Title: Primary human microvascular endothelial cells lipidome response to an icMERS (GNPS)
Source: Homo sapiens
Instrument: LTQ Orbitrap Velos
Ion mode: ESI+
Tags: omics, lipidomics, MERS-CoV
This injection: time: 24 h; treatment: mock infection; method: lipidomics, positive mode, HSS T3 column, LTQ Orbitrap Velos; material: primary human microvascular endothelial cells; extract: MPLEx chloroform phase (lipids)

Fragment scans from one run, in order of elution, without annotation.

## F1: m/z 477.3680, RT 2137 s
459.465 999
421.339 159
151.175 114
460.501 103
441.538 95
123.094 74
193.164 65
420.337 62
364.352 56
419.373 50
137.136 38
431.505 37
417.443 35
279.240 34
207.019 33
433.475 29
275.266 23
293.316 23

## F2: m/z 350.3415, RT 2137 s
332.267 999
112.117 538
168.218 288
238.208 254
333.219 248
280.274 173
192.219 160
294.323 138
193.098 127
191.180 117
220.272 113
247.286 110
210.229 105
124.106 101
99.138 81
139.122 80
307.325 75
214.236 69

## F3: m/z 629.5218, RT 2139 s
629.523 999
517.397 444
431.337 237
543.462 88
475.400 73
487.400 31
461.335 31
614.500 22
363.274 22
557.478 11
500.408 10
388.281 9
364.282 9

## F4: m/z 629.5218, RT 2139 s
517.436 999
431.337 222
543.506 143
487.521 80
461.379 54
518.044 43
364.334 36
475.460 25

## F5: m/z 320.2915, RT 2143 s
320.293 999
109.101 13
123.117 9
151.149 7
302.287 7
150.912 7
187.026 6
124.121 6
152.144 6
260.839 5

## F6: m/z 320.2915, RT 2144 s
303.268 999
265.163 340
302.345 161
109.141 140
97.120 118
285.171 108
264.331 106
95.110 93
185.137 92
221.210 85
235.239 69
157.097 64
209.251 61
111.138 61
139.120 60
194.112 58
99.103 49
149.164 46

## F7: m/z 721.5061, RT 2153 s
661.628 999
703.598 938
663.702 635
704.609 586
662.838 347
183.985 345
606.763 329
686.685 319
658.372 281
685.843 237
665.290 233
660.674 223
647.550 218
579.323 212
536.602 205
571.654 201
582.202 189
605.518 163

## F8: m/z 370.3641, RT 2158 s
352.396 999
314.378 395
335.368 156
353.354 108
324.377 91
296.338 70
334.349 65
325.343 54
323.350 34

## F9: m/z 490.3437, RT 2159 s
378.191 999
377.187 309
434.254 278
322.128 137
321.125 112
123.117 31
120.908 28
336.365 27
315.063 26
285.276 25
144.815 25
319.762 25
397.293 24
317.824 24
353.309 23
443.374 22
274.091 22
178.085 22

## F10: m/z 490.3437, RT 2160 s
434.281 999
433.357 163
472.540 163
473.457 158
378.279 97
377.278 35
455.300 32
432.701 29

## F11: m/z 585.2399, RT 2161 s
568.273 999
567.500 661
211.138 288
340.008 194
529.356 84
441.366 81
475.270 79
442.300 46
419.352 46

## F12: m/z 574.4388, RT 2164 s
255.288 999
556.551 916
227.208 871
557.434 406
565.416 337
555.529 310
539.493 207
516.348 198
518.482 186
529.249 177
427.367 166
515.627 163
473.411 129
462.440 121
363.021 115
517.548 115
283.274 85
199.178 84

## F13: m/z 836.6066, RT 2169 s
227.189 999
651.583 365
819.632 160
487.321 33
255.207 28

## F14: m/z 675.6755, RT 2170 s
184.073 999
185.077 277
186.077 141
563.209 104
507.146 90
545.282 80
563.300 77
619.336 51
124.999 51
97.101 50
489.218 50
595.478 49
423.217 46
355.020 46
310.241 42
279.949 42
428.802 42
298.330 41

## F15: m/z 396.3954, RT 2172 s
378.406 999
354.391 749
323.190 421
368.342 255
270.327 252
360.401 251
336.394 178
379.409 167
350.322 126
337.356 110
338.399 108
298.210 85
154.179 58
327.164 58
364.310 58
351.358 57
282.351 53
111.152 49

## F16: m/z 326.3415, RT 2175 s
308.341 999
309.330 267
290.355 254
270.242 174
250.972 120
123.117 82
242.179 79
268.232 75
280.278 68
266.294 60
71.058 54
137.129 53
281.281 49
151.122 48
125.143 42
297.790 41
201.123 35
226.192 31

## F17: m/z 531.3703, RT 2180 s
513.467 999
475.284 987
486.491 203
459.244 189
473.481 178
514.479 105
501.363 99
269.217 90
391.309 78
457.429 66
485.447 61
383.308 58
455.538 58
409.323 58
264.261 55
393.968 55
407.396 49
344.206 46

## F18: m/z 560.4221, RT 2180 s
473.446 999
542.627 776
543.513 340
515.377 260
499.244 210
541.641 162
502.375 161
504.330 106
476.440 104
525.494 103
524.598 69
459.399 66
517.394 66
475.531 63
437.383 53
420.448 53
520.450 50
528.504 49

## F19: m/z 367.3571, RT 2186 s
367.355 999
109.101 264
123.117 183
149.133 181
111.117 151
97.101 150
151.148 111
349.347 106
95.085 100
137.132 97
125.096 90
191.180 75
163.148 68
331.336 64
125.132 63
121.101 52
291.305 48
139.112 42

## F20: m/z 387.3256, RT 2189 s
370.364 999
201.137 916
369.457 266
173.109 96
219.146 84
331.238 50
261.226 40
303.378 36
149.168 24
135.168 23

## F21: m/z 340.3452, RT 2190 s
323.350 999
305.285 453
322.373 162
304.337 78
284.296 37
242.258 36
303.352 29
269.270 28
228.251 27
296.350 26
199.254 23
241.250 22

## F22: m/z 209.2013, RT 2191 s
149.089 999
191.070 902
167.011 512
182.214 84
139.176 68
190.191 43
153.167 24

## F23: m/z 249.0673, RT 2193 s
231.224 999
137.138 173
149.070 143
175.167 109
151.199 106
221.197 103
176.128 97
203.204 74
207.253 70
232.119 60
163.117 56
179.200 50
193.178 47
160.171 45
127.114 44
186.875 44
121.161 38
205.140 22

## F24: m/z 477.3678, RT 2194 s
459.413 999
421.268 183
151.151 104
460.336 101
441.505 99
420.392 78
431.402 65
419.465 51
109.151 51
193.186 49
365.267 41
123.099 40
191.220 40
137.075 35
279.330 34
293.285 31
251.272 31
235.143 30

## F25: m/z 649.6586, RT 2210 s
184.073 999
185.078 127
312.323 109
149.060 77
614.175 47
440.754 47
387.047 46
207.213 45
210.782 45
475.059 43

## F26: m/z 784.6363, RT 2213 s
361.193 999
184.073 546
207.998 409
417.256 314
312.326 231
120.966 146
305.130 134
577.518 71
110.022 52
473.319 39
95.085 29
599.491 25
125.000 25
439.124 22

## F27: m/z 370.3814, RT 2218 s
352.357 999
325.329 303
324.326 197
314.188 126
340.358 104
314.341 50
310.312 50
310.346 44
284.331 37
106.086 37
328.358 35
97.101 32
111.116 28
100.039 27
355.226 26
296.332 25
123.117 24
296.295 24

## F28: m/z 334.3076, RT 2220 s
317.273 999
316.293 843
274.212 302
299.125 246
113.100 165
306.346 155
232.248 154
127.062 152
152.176 151
109.095 143
229.191 138
190.121 126
307.276 116
231.203 104
222.234 102
81.106 100
171.191 100
175.125 96

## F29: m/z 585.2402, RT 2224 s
568.253 999
211.177 271
567.286 262
339.989 174
529.416 59
441.293 36
419.209 29
442.416 29
475.395 28

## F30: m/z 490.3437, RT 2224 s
378.191 999
377.188 377
434.254 324
322.128 203
321.126 107
433.251 47
336.363 40
123.117 27
109.102 25
99.044 24
425.430 21
